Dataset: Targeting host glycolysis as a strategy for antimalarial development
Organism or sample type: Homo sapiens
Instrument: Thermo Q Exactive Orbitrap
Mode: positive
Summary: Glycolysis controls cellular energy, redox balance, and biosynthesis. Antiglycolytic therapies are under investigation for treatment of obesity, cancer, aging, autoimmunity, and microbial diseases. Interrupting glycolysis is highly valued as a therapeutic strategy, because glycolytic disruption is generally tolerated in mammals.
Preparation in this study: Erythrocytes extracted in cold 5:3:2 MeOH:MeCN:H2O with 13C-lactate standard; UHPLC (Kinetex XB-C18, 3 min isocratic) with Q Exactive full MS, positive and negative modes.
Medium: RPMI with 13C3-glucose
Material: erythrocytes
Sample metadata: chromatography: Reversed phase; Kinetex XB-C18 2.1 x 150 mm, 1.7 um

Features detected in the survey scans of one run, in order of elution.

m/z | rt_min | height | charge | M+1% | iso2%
145.955 | 0.77 | 1.2e5 | - | - | -
136.953 | 0.77 | 1.1e5 | - | - | -
181.951 | 0.77 | 1.0e5 | - | - | -
117.935 | 0.77 | 7.8e4 | - | - | -
89.941 | 0.77 | 7.7e4 | - | - | -
215.912 | 0.77 | 7.6e4 | - | - | -
179.972 | 0.77 | 6.3e4 | - | - | -
101.097 | 0.77 | 6.3e4 | - | - | -
69.034 | 0.77 | 4.9e4 | - | - | -
87.005 | 0.78 | 8.7e4 | - | - | -
236.939 | 0.78 | 7.4e4 | - | - | -
165.128 | 0.78 | 5.4e4 | - | - | -
101.035 | 0.78 | 4.4e4 | - | - | -
91.058 | 0.81 | 6.1e4 | - | - | -
139.058 | 0.81 | 4.9e4 | - | - | -
158.003 | 0.83 | 8.9e4 | - | - | -
98.014 | 0.83 | 6.5e4 | - | - | -
182.093 | 0.83 | 5.2e4 | - | - | -
327.008 | 0.85 | 6.1e4 | - | - | -
173.117 | 0.85 | 5.9e4 | - | - | -
223.169 | 0.85 | 5.6e4 | - | - | -
141.055 | 0.85 | 5.4e4 | - | - | -
131.123 | 0.86 | 7.0e4 | - | - | -
192.159 | 0.86 | 6.1e4 | - | - | -
109.020 | 0.87 | 1.3e5 | - | - | -
183.081 | 0.87 | 5.8e4 | - | - | -
217.957 | 0.89 | 1.8e5 | - | - | -
118.968 | 0.89 | 1.0e5 | - | - | -
205.097 | 0.89 | 6.1e4 | - | - | -
115.059 | 0.89 | 6.0e4 | - | - | -
133.086 | 0.89 | 4.6e4 | - | - | -
238.928 | 0.90 | 1.3e5 | - | - | -
121.966 | 0.90 | 5.6e4 | - | - | -
185.965 | 0.91 | 6.1e4 | - | - | -
217.003 | 0.91 | 5.6e4 | - | - | -
180.984 | 0.91 | 5.0e4 | - | - | -
266.233 | 0.92 | 8.7e4 | - | - | -
136.105 | 0.92 | 6.7e4 | - | - | -
114.966 | 0.92 | 5.5e4 | - | - | -
85.041 | 0.92 | 5.5e4 | - | - | -
303.058 | 0.93 | 1.8e5 | - | - | -
111.969 | 0.93 | 1.3e5 | - | - | -
140.962 | 0.93 | 1.1e5 | - | - | -
155.974 | 0.93 | 1.1e5 | - | - | -
204.967 | 0.93 | 1.0e5 | - | - | -
149.117 | 0.93 | 9.4e4 | - | - | -
202.988 | 0.93 | 9.3e4 | - | - | -
108.959 | 0.93 | 6.4e4 | - | - | -
377.262 | 0.93 | 5.0e4 | - | - | -
112.967 | 0.94 | 8.5e4 | - | - | -
116.002 | 0.94 | 8.3e4 | - | - | -
227.983 | 0.94 | 6.9e4 | - | - | -
154.061 | 0.94 | 5.9e4 | - | - | -
172.097 | 0.94 | 5.7e4 | - | - | -
158.986 | 0.94 | 5.4e4 | - | - | -
111.985 | 0.94 | 5.2e4 | - | - | -
122.547 | 0.95 | 1.9e5 | - | - | -
111.040 | 0.95 | 1.1e5 | - | - | -
198.209 | 0.99 | 1.5e5 | - | - | -
162.967 | 0.99 | 8.0e4 | - | - | -
144.957 | 0.99 | 7.4e4 | - | - | -
250.960 | 1.00 | 2.0e5 | - | - | -
156.975 | 1.00 | 1.4e5 | - | - | -
117.991 | 1.00 | 1.2e5 | - | - | -
202.980 | 1.00 | 1.1e5 | - | - | -
181.988 | 1.00 | 9.4e4 | - | - | -
168.026 | 1.01 | 2.3e5 | - | - | -
114.559 | 1.01 | 2.1e5 | - | - | -
162.974 | 1.01 | 1.2e5 | - | - | -
198.001 | 1.01 | 9.2e4 | - | - | -
101.532 | 1.02 | 2.3e5 | - | - | -
145.010 | 1.02 | 2.3e5 | - | - | -
89.546 | 1.02 | 2.1e5 | - | - | -
160.028 | 1.02 | 1.7e5 | - | - | -
204.051 | 1.02 | 1.4e5 | - | - | -
154.005 | 1.02 | 1.3e5 | - | - | -
96.535 | 1.02 | 1.3e5 | - | - | -
255.939 | 1.02 | 1.3e5 | - | - | -
155.030 | 1.02 | 1.2e5 | - | - | -
293.971 | 1.03 | 2.3e5 | - | - | -
124.025 | 1.03 | 2.2e5 | - | - | -
85.029 | 1.03 | 2.2e5 | - | - | -
95.546 | 1.03 | 2.2e5 | - | - | -
234.961 | 1.03 | 2.1e5 | - | - | -
309.974 | 1.03 | 2.1e5 | - | - | -
221.931 | 1.03 | 2.1e5 | - | - | -
249.926 | 1.03 | 2.0e5 | - | - | -
257.977 | 1.03 | 2.0e5 | - | - | -
170.030 | 1.03 | 1.9e5 | - | - | -
263.010 | 1.03 | 1.9e5 | - | - | -
288.956 | 1.03 | 1.8e5 | - | - | -
115.012 | 1.03 | 1.8e5 | - | - | -
183.062 | 1.03 | 1.6e5 | - | - | -
158.012 | 1.03 | 1.6e5 | - | - | -
245.995 | 1.03 | 1.6e5 | - | - | -
190.989 | 1.03 | 1.6e5 | - | - | -
120.981 | 1.03 | 1.5e5 | - | - | -
200.041 | 1.03 | 1.5e5 | - | - | -
125.012 | 1.03 | 1.5e5 | - | - | -
108.558 | 1.03 | 1.4e5 | - | - | -
132.051 | 1.03 | 1.4e5 | - | - | -
65.012 | 1.03 | 1.4e5 | - | - | -
92.542 | 1.03 | 1.4e5 | - | - | -
103.051 | 1.03 | 1.3e5 | - | - | -
234.181 | 1.03 | 1.3e5 | - | - | -
270.956 | 1.03 | 1.3e5 | - | - | -
66.020 | 1.03 | 1.2e5 | - | - | -
132.014 | 1.03 | 1.2e5 | - | - | -
217.105 | 1.04 | 1.3e5 | - | - | -
172.181 | 1.04 | 1.1e5 | - | - | -
123.595 | 1.05 | 1.9e5 | - | - | -
223.054 | 1.06 | 2.1e5 | - | - | -
215.088 | 1.06 | 1.9e5 | - | - | -
291.976 | 1.06 | 1.6e5 | - | - | -
250.950 | 1.06 | 1.4e5 | - | - | -
284.934 | 1.06 | 1.4e5 | - | - | -
185.115 | 1.06 | 1.4e5 | - | - | -
173.078 | 1.06 | 1.3e5 | - | - | -
158.092 | 1.06 | 1.1e5 | - | - | -
402.899 | 1.07 | 2.3e5 | - | - | -
486.860 | 1.07 | 1.6e5 | - | - | -
216.226 | 1.07 | 1.5e5 | - | - | -
386.925 | 1.07 | 1.5e5 | - | - | -
350.886 | 1.07 | 1.3e5 | - | - | -
336.908 | 1.07 | 1.2e5 | - | - | -
554.848 | 1.07 | 1.1e5 | - | - | -
213.146 | 1.07 | 1.1e5 | - | - | -
215.125 | 1.07 | 1.1e5 | - | - | -
161.129 | 1.07 | 9.2e4 | - | - | -
135.003 | 1.07 | 7.6e4 | - | - | -
492.881 | 1.08 | 2.4e5 | - | - | -
340.932 | 1.08 | 2.2e5 | - | - | -
644.829 | 1.08 | 2.2e5 | - | - | -
390.851 | 1.08 | 2.1e5 | - | - | -
728.791 | 1.08 | 2.1e5 | - | - | -
237.146 | 1.08 | 2.0e5 | - | - | -
191.077 | 1.08 | 2.0e5 | - | - | -
374.877 | 1.08 | 1.9e5 | - | - | -
470.886 | 1.08 | 1.8e5 | - | - | -
169.095 | 1.08 | 1.7e5 | - | - | -
418.873 | 1.08 | 1.6e5 | - | - | -
408.919 | 1.08 | 1.6e5 | - | - | -
560.868 | 1.08 | 1.5e5 | - | - | -
796.778 | 1.08 | 1.4e5 | - | - | -
129.054 | 1.08 | 1.3e5 | - | - | -
309.203 | 1.08 | 8.4e4 | - | - | -
474.813 | 1.09 | 2.4e5 | - | - | -
404.828 | 1.09 | 2.3e5 | - | - | -
760.739 | 1.09 | 2.1e5 | - | - | -
624.764 | 1.09 | 2.1e5 | - | - | -
514.875 | 1.09 | 2.1e5 | - | - | -
526.826 | 1.09 | 1.9e5 | - | - | -
828.726 | 1.09 | 1.8e5 | - | - | -
812.752 | 1.09 | 1.7e5 | - | - | -
610.788 | 1.09 | 1.7e5 | - | - | -
556.777 | 1.09 | 1.6e5 | - | - | -
542.800 | 1.09 | 1.6e5 | - | - | -
488.790 | 1.09 | 1.5e5 | - | - | -
678.775 | 1.09 | 1.3e5 | - | - | -
298.187 | 1.09 | 1.3e5 | - | - | -
343.025 | 1.09 | 7.9e4 | - | - | -
336.844 | 1.11 | 2.2e5 | - | - | -
694.749 | 1.11 | 1.3e5 | - | - | -
79.991 | 1.11 | 1.2e5 | - | - | -
325.177 | 1.12 | 2.2e5 | - | - | -
666.824 | 1.12 | 2.0e5 | - | - | -
329.010 | 1.12 | 1.6e5 | - | - | -
818.772 | 1.12 | 1.6e5 | - | - | -
187.073 | 1.12 | 1.6e5 | - | - | -
756.725 | 1.12 | 1.4e5 | - | - | -
362.926 | 1.12 | 1.3e5 | - | - | -
106.027 | 1.12 | 1.2e5 | - | - | -
429.240 | 1.12 | 1.2e5 | - | - | -
199.048 | 1.12 | 1.2e5 | - | - | -
532.847 | 1.12 | 1.2e5 | - | - | -
167.079 | 1.12 | 1.1e5 | - | - | -
616.808 | 1.13 | 2.4e5 | - | - | -
360.957 | 1.13 | 2.4e5 | - | - | -
768.757 | 1.13 | 2.3e5 | - | - | -
846.627 | 1.13 | 2.1e5 | - | - | -
171.053 | 1.13 | 2.1e5 | - | - | -
696.678 | 1.13 | 2.0e5 | - | - | -
150.977 | 1.13 | 1.6e5 | - | - | -
176.936 | 1.13 | 1.6e5 | - | - | -
848.625 | 1.13 | 1.6e5 | - | - | -
580.894 | 1.13 | 1.3e5 | - | - | -
496.932 | 1.13 | 1.3e5 | - | - | -
225.063 | 1.13 | 1.0e5 | - | - | -
483.076 | 1.13 | 1.0e5 | - | - | -
108.949 | 1.14 | 2.3e5 | - | - | -
210.882 | 1.14 | 2.1e5 | - | - | -
530.754 | 1.14 | 2.0e5 | - | - | -
194.033 | 1.14 | 1.8e5 | - | - | -
351.099 | 1.14 | 1.6e5 | - | - | -
387.006 | 1.14 | 1.4e5 | - | - | -
185.042 | 1.14 | 1.3e5 | - | - | -
188.052 | 1.14 | 1.3e5 | - | - | -
153.100 | 1.15 | 1.9e5 | - | - | -
138.032 | 1.15 | 1.7e5 | - | - | -
295.026 | 1.25 | 1.8e5 | - | - | -
417.216 | 1.26 | 2.3e5 | - | - | -
311.996 | 1.27 | 2.1e5 | - | - | -
176.989 | 1.28 | 2.1e5 | - | - | -
223.972 | 1.29 | 1.8e5 | - | - | -
289.974 | 1.29 | 1.6e5 | - | - | -
221.077 | 1.31 | 1.9e5 | - | - | -
315.006 | 1.31 | 1.7e5 | - | - | -
372.143 | 1.32 | 2.2e5 | - | - | -
226.030 | 1.32 | 1.9e5 | - | - | -
344.065 | 1.32 | 1.9e5 | - | - | -
250.005 | 1.34 | 2.3e5 | - | - | -
182.977 | 1.34 | 1.8e5 | - | - | -
254.964 | 1.34 | 1.8e5 | - | - | -
355.067 | 1.35 | 2.2e5 | - | - | -
273.999 | 1.35 | 2.1e5 | - | - | -
418.060 | 1.35 | 1.9e5 | - | - | -
297.963 | 1.37 | 2.2e5 | - | - | -
129.490 | 1.37 | 2.0e5 | - | - | -
140.068 | 1.37 | 1.9e5 | - | - | -
236.974 | 1.37 | 1.3e5 | - | - | -
257.963 | 1.38 | 1.9e5 | - | - | -
191.066 | 1.38 | 1.8e5 | - | - | -
160.031 | 1.39 | 1.4e5 | - | - | -
181.970 | 1.40 | 1.8e5 | - | - | -
263.954 | 1.40 | 1.6e5 | - | - | -
148.956 | 1.40 | 1.6e5 | - | - | -
176.970 | 1.40 | 1.5e5 | - | - | -
221.006 | 1.40 | 1.5e5 | - | - | -
134.979 | 1.40 | 1.4e5 | - | - | -
301.141 | 1.40 | 1.4e5 | - | - | -
212.955 | 1.40 | 1.3e5 | - | - | -
313.026 | 1.41 | 1.6e5 | - | - | -
154.947 | 1.41 | 1.4e5 | - | - | -
159.076 | 1.44 | 1.1e5 | - | - | -
208.980 | 1.45 | 2.3e5 | - | - | -
230.960 | 1.45 | 1.6e5 | - | - | -
218.957 | 1.45 | 1.1e5 | - | - | -
212.934 | 1.47 | 2.4e5 | - | - | -
273.951 | 1.48 | 2.1e5 | - | - | -
158.041 | 1.50 | 2.1e5 | - | - | -
275.951 | 1.50 | 1.0e5 | - | - | -
238.092 | 1.51 | 1.2e5 | - | - | -
340.871 | 1.51 | 1.1e5 | - | - | -
205.097 | 1.53 | 2.4e5 | - | - | -
301.141 | 1.53 | 2.3e5 | - | - | -
173.078 | 1.53 | 1.3e5 | - | - | -
299.962 | 1.53 | 9.9e4 | - | - | -
198.957 | 1.54 | 1.0e5 | - | - | -
176.971 | 1.56 | 1.3e5 | - | - | -
192.159 | 1.56 | 7.5e4 | - | - | -
139.982 | 1.57 | 2.2e5 | - | - | -
111.021 | 1.58 | 2.3e5 | - | - | -
236.975 | 1.58 | 2.2e5 | - | - | -
78.996 | 1.58 | 2.1e5 | - | - | -
221.973 | 1.59 | 2.2e5 | - | - | -
349.054 | 1.59 | 1.9e5 | - | - | -
197.944 | 1.59 | 8.7e4 | - | - | -
139.021 | 1.60 | 2.2e5 | - | - | -
156.966 | 1.60 | 8.1e4 | - | - | -
147.044 | 1.61 | 2.2e5 | - | - | -
108.001 | 1.61 | 1.8e5 | - | - | -
213.959 | 1.61 | 1.7e5 | - | - | -
223.968 | 1.61 | 7.9e4 | - | - | -
208.980 | 1.62 | 1.6e5 | - | - | -
119.050 | 1.62 | 9.1e4 | - | - | -
303.058 | 1.62 | 8.0e4 | - | - | -
128.082 | 1.63 | 6.6e4 | - | - | -
149.020 | 1.64 | 8.2e4 | - | - | -
133.975 | 1.64 | 7.2e4 | - | - | -
200.972 | 1.64 | 6.6e4 | - | - | -
393.286 | 1.65 | 2.2e5 | - | - | -
122.060 | 1.66 | 2.0e5 | - | - | -
350.102 | 1.66 | 1.9e5 | - | - | -
424.052 | 1.67 | 2.3e5 | - | - | -
364.011 | 1.67 | 1.7e5 | - | - | -
307.083 | 1.67 | 1.6e5 | - | - | -
121.069 | 1.67 | 7.4e4 | - | - | -
245.059 | 1.69 | 2.4e5 | - | - | -
653.122 | 1.69 | 1.7e5 | - | - | -
169.097 | 1.69 | 5.7e4 | - | - | -
340.081 | 1.70 | 2.4e5 | - | - | -
142.032 | 1.70 | 2.3e5 | - | - | -
546.190 | 1.70 | 2.2e5 | - | - | -
219.018 | 1.70 | 2.1e5 | - | - | -
324.413 | 1.70 | 1.9e5 | - | - | -
222.113 | 1.70 | 1.6e5 | - | - | -
187.985 | 1.70 | 1.5e5 | - | - | -
207.000 | 1.70 | 1.5e5 | - | - | -
134.979 | 1.70 | 1.4e5 | - | - | -
128.986 | 1.70 | 1.4e5 | - | - | -
285.014 | 1.70 | 1.4e5 | - | - | -
68.352 | 1.70 | 1.2e5 | - | - | -
116.017 | 1.70 | 7.9e4 | - | - | -
211.962 | 1.70 | 7.6e4 | - | - | -
237.028 | 1.70 | 7.4e4 | - | - | -
175.108 | 1.70 | 7.2e4 | - | - | -
154.061 | 1.70 | 6.4e4 | - | - | -
155.974 | 1.70 | 6.3e4 | - | - | -
637.157 | 1.70 | 6.1e4 | - | - | -
156.077 | 1.70 | 5.7e4 | - | - | -
205.987 | 1.71 | 1.9e5 | - | - | -
664.116 | 1.71 | 1.4e5 | - | - | -
188.023 | 1.71 | 7.7e4 | - | - | -
230.983 | 1.72 | 2.1e5 | - | - | -
165.938 | 1.72 | 1.4e5 | - | - | -
119.090 | 1.72 | 6.9e4 | - | - | -
103.521 | 1.73 | 2.3e5 | - | - | -
119.018 | 1.73 | 2.3e5 | - | - | -
358.047 | 1.73 | 2.1e5 | - | - | -
94.516 | 1.73 | 1.9e5 | - | - | -
627.174 | 1.73 | 1.8e5 | - | - | -
113.009 | 1.73 | 1.7e5 | - | - | -
236.992 | 1.73 | 1.6e5 | - | - | -
207.967 | 1.73 | 1.6e5 | - | - | -
106.024 | 1.73 | 1.5e5 | - | - | -
146.997 | 1.73 | 1.5e5 | - | - | -
76.999 | 1.73 | 1.3e5 | - | - | -
181.086 | 1.73 | 6.2e4 | - | - | -
239.975 | 1.73 | 5.3e4 | - | - | -
332.562 | 1.74 | 1.5e5 | - | - | -
155.071 | 1.74 | 5.0e4 | - | - | -
210.116 | 1.75 | 2.1e5 | - | - | -
248.148 | 1.75 | 1.5e5 | - | - | -
148.039 | 1.75 | 1.0e5 | - | - | -
201.123 | 1.75 | 6.4e4 | - | - | -
117.006 | 1.76 | 1.3e5 | - | - | -
130.123 | 1.76 | 1.0e5 | - | - | -
287.162 | 1.76 | 9.8e4 | - | - | -
114.966 | 1.76 | 4.9e4 | - | - | -
171.113 | 1.76 | 4.6e4 | - | - | -
115.112 | 1.78 | 1.3e5 | - | - | -
149.020 | 1.78 | 5.1e4 | - | - | -
164.079 | 1.78 | 4.9e4 | - | - | -
470.144 | 1.79 | 1.8e5 | - | - | -
83.022 | 1.79 | 1.4e5 | - | - | -
198.957 | 1.79 | 9.2e4 | - | - | -
129.054 | 1.79 | 5.5e4 | - | - | -
139.039 | 1.79 | 4.4e4 | - | - | -
119.082 | 1.80 | 1.4e5 | - | - | -
223.969 | 1.80 | 1.3e5 | - | - | -
117.006 | 1.80 | 1.2e5 | - | - | -
134.106 | 1.80 | 1.1e5 | - | - | -
245.968 | 1.80 | 9.4e4 | - | - | -
166.070 | 1.80 | 5.9e4 | - | - | -
370.053 | 1.80 | 5.7e4 | - | - | -
78.014 | 1.81 | 1.3e5 | - | - | -
327.008 | 1.82 | 4.5e4 | - | - | -
122.060 | 1.83 | 2.1e5 | - | - | -
108.045 | 1.83 | 9.0e4 | - | - | -
195.968 | 1.83 | 6.4e4 | - | - | -
197.944 | 1.84 | 8.7e4 | - | - | -
122.020 | 1.84 | 4.8e4 | - | - | -
317.115 | 1.85 | 1.8e5 | - | - | -
118.006 | 1.85 | 1.7e5 | - | - | -
118.050 | 1.85 | 9.0e4 | - | - | -
116.090 | 1.86 | 8.6e4 | - | - | -
155.143 | 1.86 | 8.3e4 | - | - | -
260.956 | 1.87 | 7.9e4 | - | - | -
175.108 | 1.87 | 5.4e4 | - | - | -
185.129 | 1.87 | 3.4e4 | - | - | -
185.117 | 1.88 | 1.2e5 | - | - | -
363.253 | 1.88 | 1.2e5 | - | - | -
210.933 | 1.88 | 5.1e4 | - | - | -
137.071 | 1.88 | 5.0e4 | - | - | -
209.964 | 1.89 | 8.7e4 | - | - | -
129.514 | 1.89 | 7.7e4 | - | - | -
193.159 | 1.89 | 7.1e4 | - | - | -
157.515 | 1.90 | 7.3e4 | - | - | -
124.076 | 1.90 | 5.7e4 | - | - | -
109.001 | 1.90 | 4.0e4 | - | - | -
90.508 | 1.91 | 2.4e5 | - | - | -
292.102 | 1.91 | 1.1e5 | - | - | -
193.953 | 1.91 | 9.7e4 | - | - | -
126.494 | 1.91 | 9.4e4 | - | - | -
101.108 | 1.91 | 8.8e4 | - | - | -
181.159 | 1.91 | 7.4e4 | - | - | -
75.058 | 1.91 | 6.0e4 | - | - | -
108.001 | 1.92 | 1.7e5 | - | - | -
218.139 | 1.92 | 9.8e4 | - | - | -
139.087 | 1.92 | 7.8e4 | - | - | -
241.216 | 1.92 | 7.7e4 | - | - | -
185.984 | 1.92 | 4.1e4 | - | - | -
192.159 | 1.93 | 9.7e4 | - | - | -
193.144 | 1.93 | 7.2e4 | - | - | -
159.084 | 1.94 | 9.5e4 | - | - | -
167.070 | 1.94 | 8.6e4 | - | - | -
151.076 | 1.94 | 7.3e4 | - | - | -
154.061 | 1.94 | 4.3e4 | - | - | -
201.123 | 1.96 | 8.2e4 | - | - | -
175.112 | 1.96 | 6.4e4 | - | - | -
344.091 | 1.97 | 1.4e5 | - | - | -
72.938 | 1.97 | 1.1e5 | - | - | -
177.958 | 1.97 | 7.5e4 | - | - | -
372.102 | 1.97 | 6.5e4 | - | - | -
140.071 | 1.98 | 1.5e5 | - | - | -
117.006 | 1.98 | 1.4e5 | - | - | -
78.000 | 1.98 | 7.5e4 | - | - | -
144.081 | 1.98 | 6.8e4 | - | - | -
131.113 | 2.00 | 8.1e4 | - | - | -
104.043 | 2.00 | 7.6e4 | - | - | -
